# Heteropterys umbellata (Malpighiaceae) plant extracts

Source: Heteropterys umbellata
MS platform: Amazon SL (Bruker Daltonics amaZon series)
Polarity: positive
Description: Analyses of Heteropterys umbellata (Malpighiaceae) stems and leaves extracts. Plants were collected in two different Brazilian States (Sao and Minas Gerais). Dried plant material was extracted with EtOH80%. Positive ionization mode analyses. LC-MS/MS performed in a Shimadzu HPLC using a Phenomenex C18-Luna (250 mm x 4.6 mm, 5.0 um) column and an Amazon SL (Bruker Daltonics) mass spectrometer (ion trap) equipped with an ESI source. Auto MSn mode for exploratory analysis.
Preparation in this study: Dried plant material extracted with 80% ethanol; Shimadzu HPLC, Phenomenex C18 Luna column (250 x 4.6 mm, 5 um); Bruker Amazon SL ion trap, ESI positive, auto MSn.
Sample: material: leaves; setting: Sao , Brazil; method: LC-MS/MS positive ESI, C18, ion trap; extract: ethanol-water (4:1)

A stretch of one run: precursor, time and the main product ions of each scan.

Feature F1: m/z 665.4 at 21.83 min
{"msms": [[255.2, 673], [269.0, 1000], [311.2, 604], [359.1, 631], [383.1, 600], [457.2, 636], [459.1, 549], [505.1, 761], [517.2, 823], [535.2, 663]]}

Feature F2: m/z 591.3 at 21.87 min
{"msms": [[283.2, 543], [283.6, 51], [327.1, 1000], [327.5, 111], [472.2, 54]]}

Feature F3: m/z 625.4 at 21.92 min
{"msms": [[255.1, 656], [269.1, 450], [271.0, 552], [329.1, 440], [345.1, 468], [403.2, 478], [419.2, 425], [477.2, 1000], [551.2, 784], [591.4, 510]]}

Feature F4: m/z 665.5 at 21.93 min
{"msms": [[211.1, 807], [255.1, 1000], [311.1, 637], [327.2, 480], [329.1, 905], [341.2, 497], [357.2, 523], [590.3, 523], [591.2, 473], [648.3, 540]]}

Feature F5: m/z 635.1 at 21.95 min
{"msms": [[237.1, 615], [270.9, 702], [283.1, 1000], [343.1, 771], [345.1, 792], [399.2, 665], [429.2, 940], [472.7, 620], [543.2, 789], [601.3, 870]]}

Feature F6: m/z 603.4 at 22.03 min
{"msms": [[209.0, 1000], [251.0, 641], [266.8, 666], [283.1, 535], [285.3, 600], [295.1, 544], [337.2, 583], [413.2, 617], [483.0, 860], [567.2, 675]]}

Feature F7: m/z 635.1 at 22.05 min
{"msms": [[223.1, 698], [251.0, 679], [297.0, 723], [298.9, 834], [311.3, 667], [353.1, 709], [357.2, 662], [401.3, 771], [415.2, 1000], [425.2, 818]]}

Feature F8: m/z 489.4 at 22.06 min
{"msms": [[193.2, 646], [209.1, 646], [255.1, 754], [297.1, 562], [329.2, 1000], [357.2, 427], [369.1, 427], [415.1, 809], [453.4, 528], [471.2, 870]]}

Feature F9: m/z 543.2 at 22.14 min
{"msms": [[237.1, 504], [267.2, 452], [269.2, 482], [281.1, 431], [295.1, 475], [297.0, 436], [353.2, 431], [399.1, 500], [408.7, 415], [489.3, 1000]]}

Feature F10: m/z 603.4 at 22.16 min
{"msms": [[212.9, 475], [253.1, 529], [267.1, 583], [295.1, 614], [304.1, 495], [311.2, 1000], [327.2, 639], [337.2, 625], [341.1, 572], [529.2, 791]]}

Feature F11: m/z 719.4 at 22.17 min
{"msms": [[281.2, 573], [283.1, 563], [297.1, 610], [329.2, 1000], [351.2, 649], [381.1, 979], [397.2, 740], [407.1, 644], [531.2, 814], [683.4, 709]]}

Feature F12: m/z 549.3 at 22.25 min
{"msms": [[237.0, 245], [271.1, 235], [285.1, 398], [314.1, 249], [345.1, 264], [461.2, 489], [475.4, 433], [531.3, 1000], [531.6, 320], [532.4, 222]]}
